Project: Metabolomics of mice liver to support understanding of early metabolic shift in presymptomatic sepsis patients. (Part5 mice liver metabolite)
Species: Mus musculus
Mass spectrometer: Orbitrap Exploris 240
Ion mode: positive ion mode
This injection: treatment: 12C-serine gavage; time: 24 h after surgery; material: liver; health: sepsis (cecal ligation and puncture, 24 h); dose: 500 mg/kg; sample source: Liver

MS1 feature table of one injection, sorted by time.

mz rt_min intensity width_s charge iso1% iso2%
698.263 9.22 2.5e5 8 - - -
785.089 9.22 2.3e5 8 - - -
708.381 9.22 2.3e5 7 - - -
783.979 9.22 1.5e5 5 - - -
834.156 9.23 7.0e5 6 - - -
709.484 9.23 4.5e5 15 - - -
835.510 9.23 3.6e5 12 - - -
675.606 9.23 3.2e5 16 - - -
300.290 9.23 2.3e5 3 - - -
887.727 9.23 2.1e5 5 - - -
834.451 9.24 7.0e5 8 1 51 -
787.815 9.24 6.5e5 12 2 66 -
675.510 9.24 5.2e5 6 - - -
789.258 9.24 4.4e5 13 - - -
746.352 9.24 3.9e5 16 - - -
834.630 9.24 3.8e5 7 1 79 -
749.349 9.24 3.5e5 7 - - -
887.663 9.24 3.3e5 5 - - -
945.243 9.24 2.8e5 9 - - -
790.199 9.24 2.2e5 7 - - -
749.242 9.24 2.1e5 9 - - -
886.353 9.25 7.4e5 5 - - -
945.376 9.25 6.0e5 7 - - -
834.039 9.25 5.2e5 5 - - -
109.101 9.25 4.5e5 5 - - -
301.218 9.25 4.0e5 3 - - -
886.103 9.25 3.7e5 5 - - -
709.585 9.25 3.4e5 11 1 61 -
747.615 9.25 3.3e5 10 - - -
415.210 9.25 3.3e5 5 - - -
837.387 9.25 3.2e5 6 - - -
946.774 9.25 3.0e5 6 - - -
784.035 9.25 2.9e5 6 - - -
749.452 9.25 2.8e5 15 - - -
790.867 9.25 2.4e5 7 - - -
787.647 9.25 2.4e5 6 - - -
81.070 9.25 2.3e5 13 - - -
705.732 9.25 2.3e5 7 - - -
332.261 9.25 1.9e5 3 - - -
637.970 9.25 1.9e5 13 - - -
834.688 9.25 1.8e5 8 - - -
337.216 9.25 1.7e5 3 - - -
886.415 9.26 6.4e5 5 - - -
746.826 9.26 6.2e5 5 1 69 -
788.205 9.26 5.8e5 5 - - -
709.435 9.26 5.5e5 5 - - -
886.542 9.26 4.9e5 9 - - -
710.533 9.26 4.9e5 4 - - -
318.244 9.26 4.8e5 3 - - -
837.682 9.26 4.8e5 4 - - -
789.036 9.26 4.7e5 5 - - -
886.478 9.26 4.6e5 9 - - -
837.504 9.26 4.4e5 4 - - -
95.085 9.26 4.4e5 5 - - -
310.237 9.26 4.3e5 3 - - -
385.292 9.26 4.2e5 3 - - -
945.643 9.26 4.2e5 4 - - -
710.484 9.26 4.1e5 12 - - -
710.232 9.26 3.9e5 5 - - -
323.200 9.26 3.7e5 4 - - -
788.424 9.26 3.6e5 5 - - -
372.347 9.26 3.4e5 3 - - -
201.185 9.26 3.4e5 3 - - -
711.882 9.26 3.3e5 10 - - -
835.566 9.26 3.1e5 8 - - -
503.205 9.26 3.1e5 3 - - -
306.264 9.26 2.7e5 3 - - -
709.033 9.26 2.5e5 13 - - -
749.295 9.26 2.3e5 14 - - -
789.146 9.27 5.5e5 7 - - -
746.880 9.27 5.4e5 7 1 58 -
747.774 9.27 5.1e5 5 - - -
710.285 9.27 5.1e5 8 - - -
790.922 9.27 4.3e5 9 - - -
788.260 9.27 4.0e5 12 - - -
749.610 9.27 3.5e5 11 - - -
749.193 9.27 2.9e5 3 - - -
945.508 9.27 2.3e5 13 - - -
742.878 9.27 2.2e5 5 - - -
789.481 9.27 2.0e5 5 - - -
233.190 9.28 3.4e5 3 - - -
790.366 9.28 2.7e5 5 - - -
887.852 9.28 2.6e5 7 - - -
742.825 9.29 2.9e5 5 - - -
373.306 9.30 7.2e5 3 1 20 -
746.930 9.31 2.5e5 14 - - -
214.217 9.32 1.5e5 3 - - -
429.319 9.34 5.5e5 4 - - -
531.258 9.34 5.3e5 4 - - -
387.274 9.35 5.5e5 9 - - -
211.169 9.35 1.1e5 12 - - -
115.039 9.38 1.3e5 10 - - -
355.284 9.38 1.3e5 3 - - -
395.277 9.38 1.2e5 3 - - -
253.216 9.39 2.2e5 5 - - -
763.973 9.39 9.5e4 4 - - -
405.285 9.40 6.9e5 5 1 23 -
397.271 9.40 5.1e5 12 1 33 -
471.795 9.40 4.8e5 5 - - -
470.812 9.40 3.5e5 5 - - -
507.794 9.40 2.5e5 8 - - -
521.773 9.40 2.1e5 8 - - -
623.453 9.40 1.4e5 8 - - -
98.096 9.40 1.1e5 11 - - -
206.089 9.40 1.0e5 7 - - -
473.345 9.41 2.5e5 3 - - -
282.279 9.41 1.4e5 7 - - -
215.093 9.41 1.2e5 14 - - -
402.339 9.41 1.1e5 6 - - -
601.942 9.41 9.7e4 7 - - -
271.190 9.42 4.2e5 4 - - -
344.226 9.42 3.7e5 7 - - -
293.173 9.42 2.6e5 4 - - -
615.455 9.42 2.5e5 20 2 78 -
288.217 9.42 2.4e5 4 - - -
788.204 9.42 2.2e5 4 - - -
741.458 9.42 1.7e5 7 2 93 -
413.251 9.42 1.7e5 3 - - -
373.259 9.42 1.3e5 3 - - -
697.433 9.44 4.2e5 7 2 103 -
719.445 9.44 3.0e5 5 2 72 -
364.227 9.44 2.0e5 5 - - -
349.181 9.44 1.3e5 5 - - -
123.055 9.44 8.2e4 7 - - -
675.419 9.45 6.4e5 6 2 80 -
518.324 9.45 1.9e5 3 - - -
372.892 9.45 1.0e5 5 - - -
211.133 9.45 9.9e4 4 - - -
520.333 9.45 9.8e4 7 - - -
393.309 9.46 2.0e5 3 - - -
267.268 9.46 1.5e5 20 - - -
209.190 9.46 1.3e5 11 - - -
332.860 9.46 1.0e5 7 - - -
200.128 9.46 8.4e4 5 - - -
390.358 9.47 2.6e5 8 - - -
214.217 9.48 1.1e5 3 - - -
503.821 9.49 7.0e5 3 - - -
294.920 9.49 2.6e5 10 - - -
704.514 9.49 1.5e5 3 - - -
660.488 9.51 1.7e5 3 - - -
175.090 9.51 1.0e5 5 - - -
158.097 9.51 8.4e4 11 - - -
616.462 9.52 2.8e5 5 - - -
601.440 9.52 1.6e5 12 - - -
143.070 9.52 9.6e4 13 - - -
572.437 9.53 2.8e5 3 - - -
85.101 9.53 9.5e4 8 - - -
280.225 9.54 2.9e5 6 - - -
269.209 9.54 2.7e5 5 - - -
361.222 9.54 2.3e5 5 - - -
264.253 9.54 2.3e5 3 - - -
89.071 9.54 9.2e4 22 - - -
115.075 9.54 8.9e4 13 - - -
72.044 9.54 8.3e4 9 - - -
129.055 9.54 8.2e4 5 - - -
484.384 9.56 3.7e5 4 - - -
528.411 9.56 3.2e5 4 - - -
199.126 9.56 8.4e4 9 - - -
600.468 9.57 6.2e5 4 1 40 -
396.332 9.57 4.5e5 4 - - -
440.358 9.57 4.5e5 4 - - -
433.274 9.57 4.4e5 9 2 57 -
494.324 9.57 2.0e5 3 - - -
408.253 9.57 1.9e5 8 - - -
279.232 9.57 1.4e5 24 - - -
179.107 9.57 9.4e4 5 - - -
277.180 9.57 9.1e4 5 - - -
491.307 9.57 8.9e4 5 - - -
183.138 9.57 8.6e4 5 - - -
284.331 9.58 6.1e5 6 1 21 -
308.280 9.58 5.1e5 5 - - -
352.306 9.58 4.5e5 3 - - -
335.279 9.58 4.3e5 4 - - -
409.329 9.58 2.0e5 17 - - -
297.242 9.58 1.3e5 40 - - -
513.321 9.58 1.1e5 11 - - -
281.912 9.58 9.3e4 7 - - -
200.128 9.58 8.7e4 7 - - -
936.568 9.59 4.5e5 9 1 65 -
579.426 9.59 1.6e5 14 2 61 -
392.287 9.59 1.0e5 17 - - -
293.209 9.59 1.0e5 3 - - -
330.337 9.60 5.9e5 4 - - -
724.451 9.60 4.5e5 5 - - -
644.494 9.60 2.2e5 3 - - -
125.096 9.60 8.2e4 7 - - -
892.542 9.61 7.1e5 9 1 64 16
341.172 9.61 2.8e5 3 - - -
298.274 9.61 1.5e5 6 - - -
280.263 9.61 1.1e5 3 - - -
768.477 9.62 1.9e5 4 - - -
520.333 9.62 8.7e4 6 - - -
452.280 9.63 2.0e5 9 - - -
688.521 9.63 1.1e5 3 - - -
387.274 9.64 2.0e5 5 - - -
320.243 9.64 1.9e5 6 - - -
443.241 9.64 1.3e5 3 - - -
298.347 9.64 1.2e5 4 - - -
221.117 9.64 1.1e5 7 - - -
313.330 9.64 7.3e4 5 - - -
375.290 9.65 3.9e5 4 2 43 -
496.306 9.65 2.3e5 11 - - -
366.777 9.65 1.5e5 3 - - -
99.080 9.65 8.1e4 6 - - -
593.442 9.66 2.5e5 17 2 92 -
397.304 9.68 4.2e5 4 2 45 -
227.164 9.68 2.1e5 7 - - -
139.112 9.68 1.9e5 9 - - -
199.133 9.68 1.6e5 8 - - -
782.569 9.68 1.6e5 35 - - -
121.101 9.68 1.3e5 14 - - -
225.132 9.68 1.1e5 13 - - -
332.860 9.69 9.2e4 26 - - -
441.330 9.70 1.4e5 3 - - -
318.264 9.71 5.6e5 7 1 18 -
513.322 9.71 9.3e4 20 - - -
325.178 9.72 2.0e5 7 - - -
177.112 9.72 1.8e5 5 - - -
71.049 9.72 1.1e5 3 - - -
70.073 9.72 9.2e4 10 - - -
223.169 9.72 8.9e4 81 - - -
584.358 9.73 5.5e5 10 1 40 -
372.347 9.73 4.1e5 4 - - -
394.330 9.73 2.3e5 4 - - -
557.414 9.73 1.5e5 12 - - -
206.089 9.73 9.4e4 6 - - -
520.333 9.73 9.0e4 9 - - -
327.078 9.73 7.9e4 49 - - -
70.065 9.73 7.2e4 9 - - -
540.332 9.74 4.0e5 10 1 38 -
444.362 9.74 3.3e5 4 - - -
255.158 9.74 8.8e4 12 - - -
269.211 9.74 8.7e4 6 - - -
267.231 9.74 8.5e4 15 - - -
249.206 9.74 7.4e4 11 - - -
289.274 9.75 7.7e4 5 - - -
343.295 9.77 2.3e5 6 - - -
267.194 9.77 1.8e5 8 - - -
267.268 9.77 1.2e5 61 - - -
193.143 9.77 7.8e4 16 - - -
503.822 9.79 6.1e5 3 - - -
471.795 9.79 2.4e5 5 - - -
507.793 9.79 1.9e5 15 - - -
470.812 9.79 1.8e5 7 - - -
587.868 9.79 8.8e4 16 - - -
183.174 9.79 8.4e4 50 - - -
406.120 9.80 2.0e5 4 - - -
209.190 9.80 1.6e5 14 - - -
123.055 9.80 7.7e4 8 - - -
213.160 9.80 7.6e4 5 - - -
227.201 9.81 3.0e5 5 - - -
571.931 9.81 1.6e5 20 - - -
535.400 9.81 1.5e5 11 2 65 -
244.227 9.81 9.7e4 5 - - -
277.180 9.81 9.3e4 75 - - -
557.349 9.81 8.1e4 3 - - -
163.075 9.81 6.7e4 4 - - -
287.269 9.82 6.7e4 13 - - -
215.126 9.82 6.2e4 7 - - -
284.267 9.83 6.7e4 9 - - -
299.222 9.84 1.3e5 3 - - -
240.232 9.84 1.1e5 4 - - -
313.177 9.84 7.3e4 7 - - -
383.141 9.85 2.2e5 3 - - -
495.224 9.85 6.4e4 8 - - -
214.216 9.86 2.2e5 4 - - -
207.159 9.86 7.5e4 10 - - -
301.238 9.87 1.7e5 3 - - -
258.214 9.87 8.4e4 60 - - -
440.869 9.87 7.7e4 5 - - -
153.127 9.87 6.8e4 9 - - -
111.080 9.87 6.5e4 8 - - -
513.387 9.88 1.2e5 11 - - -
491.309 9.88 1.0e5 12 - - -
285.298 9.88 8.6e4 4 - - -
315.253 9.88 8.5e4 5 - - -
183.138 9.88 8.4e4 7 - - -
296.899 9.88 7.5e4 12 - - -
600.698 9.88 6.5e4 10 - - -
485.811 9.89 7.0e5 7 - - -
343.332 9.89 7.0e5 4 1 19 -
503.822 9.89 3.8e5 3 - - -
470.812 9.89 2.0e5 5 - - -
311.220 9.89 1.4e5 5 - - -
144.066 9.89 7.3e4 12 - - -
84.044 9.89 7.2e4 9 - - -
289.237 9.91 1.6e5 6 - - -
150.027 9.91 9.4e4 53 - - -
149.961 9.91 9.3e4 35 - - -
355.246 9.92 9.2e4 3 - - -
98.079 9.92 7.5e4 23 - - -
571.429 9.93 2.1e5 22 - - -
276.289 9.93 1.5e5 3 - - -
513.889 9.93 7.4e4 6 - - -
361.222 9.93 6.9e4 9 - - -
131.070 9.93 6.8e4 9 - - -
243.195 9.94 1.6e5 9 - - -
356.352 9.94 1.6e5 4 - - -
127.112 9.94 1.2e5 13 - - -
412.378 9.94 1.1e5 3 - - -
127.075 9.94 6.8e4 6 - - -
285.242 9.95 3.0e5 9 - - -
329.211 9.95 2.0e5 4 - - -
281.912 9.95 9.4e4 14 - - -
481.817 9.95 7.7e4 8 - - -
103.050 9.95 7.4e4 12 - - -
469.296 9.95 7.2e4 22 - - -
570.421 9.96 1.3e5 3 - - -
237.221 9.96 9.3e4 12 - - -
615.454 9.96 7.7e4 9 - - -
213.185 9.96 7.2e4 4 - - -
172.170 9.96 6.9e4 9 - - -
480.157 9.97 2.8e5 4 - - -
526.395 9.97 1.8e5 3 - - -
167.055 9.97 1.4e5 3 - - -
295.226 9.97 7.0e4 4 - - -
185.154 9.97 6.1e4 9 - - -
371.101 9.98 3.4e5 4 1 30 -
445.120 9.98 3.0e5 4 - - -
297.082 9.98 2.4e5 4 - - -
223.064 9.98 2.2e5 4 - - -
482.369 9.98 1.3e5 3 - - -
438.343 9.98 1.2e5 3 - - -
564.359 9.99 8.2e4 13 - - -
270.279 9.99 8.0e4 4 - - -
86.060 10.01 9.7e4 103 - - -
183.138 10.01 8.1e4 36 - - -
109.065 10.01 7.0e4 6 - - -
479.371 10.01 6.4e4 7 - - -
358.241 10.02 1.3e5 6 - - -
200.128 10.02 8.3e4 26 - - -
114.066 10.02 7.9e4 20 - - -
624.236 10.02 7.6e4 38 - - -
542.321 10.03 2.9e5 3 - - -
367.251 10.03 1.8e5 4 - - -
549.918 10.03 1.3e5 18 - - -
400.342 10.03 1.2e5 5 - - -
285.298 10.03 7.4e4 10 - - -
353.230 10.04 3.5e5 9 - - -
294.240 10.04 2.9e5 5 - - -
348.275 10.04 9.4e4 8 - - -
313.177 10.04 7.2e4 24 - - -
230.183 10.04 6.6e4 3 - - -
470.812 10.05 1.2e5 7 - - -
535.335 10.05 1.0e5 29 - - -
543.842 10.05 8.3e4 26 - - -
521.773 10.05 8.0e4 39 - - -
197.117 10.05 7.5e4 7 - - -
337.272 10.05 7.4e4 50 - - -
549.416 10.06 1.8e5 20 - - -
309.240 10.06 1.2e5 30 - - -
441.298 10.06 1.0e5 91 - - -
398.232 10.06 1.0e5 3 - - -
89.085 10.06 9.2e4 42 - - -
291.195 10.06 6.8e4 20 - - -
213.185 10.07 7.1e4 16 - - -
123.055 10.07 7.1e4 21 - - -
526.431 10.07 7.0e4 14 - - -
284.267 10.08 6.4e4 5 - - -
184.133 10.09 6.7e4 13 - - -
113.096 10.10 7.9e4 32 - - -
127.112 10.10 7.8e4 7 - - -
174.962 10.10 7.6e4 10 - - -
397.272 10.11 8.5e4 19 - - -
472.780 10.11 6.6e4 8 - - -
239.200 10.11 6.1e4 5 - - -
181.987 10.11 5.6e4 5 - - -
360.363 10.13 1.7e5 5 - - -
225.185 10.13 8.9e4 20 - - -
97.101 10.13 7.7e4 11 - - -
125.032 10.13 7.2e4 3 - - -
109.065 10.13 6.7e4 5 - - -
103.050 10.13 6.4e4 7 - - -
103.075 10.13 6.0e4 6 - - -
99.044 10.14 9.2e4 186 - - -
593.442 10.14 6.6e4 5 - - -
564.359 10.14 6.5e4 3 - - -
197.117 10.14 6.2e4 6 - - -
326.146 10.14 5.7e4 5 - - -
250.214 10.15 1.5e5 3 - - -
649.303 10.15 9.5e4 38 - - -
127.075 10.15 6.3e4 5 - - -
253.143 10.16 7.1e4 52 - - -
313.310 10.16 6.6e4 10 - - -
440.268 10.17 7.6e4 18 - - -
347.125 10.17 6.4e4 8 - - -
321.240 10.19 1.4e5 13 - - -
129.055 10.19 8.9e4 65 - - -
434.852 10.19 6.4e4 7 - - -
88.022 10.19 6.4e4 11 - - -
313.274 10.20 4.9e5 12 1 20 -
513.322 10.20 9.8e4 39 - - -
137.096 10.20 8.5e4 42 - - -
249.206 10.20 7.6e4 15 - - -
143.070 10.20 6.9e4 14 - - -
287.269 10.20 6.6e4 7 - - -
207.159 10.20 6.3e4 15 - - -
318.264 10.21 7.5e4 13 - - -
397.271 10.21 7.4e4 5 - - -
619.527 10.21 7.3e4 17 - - -
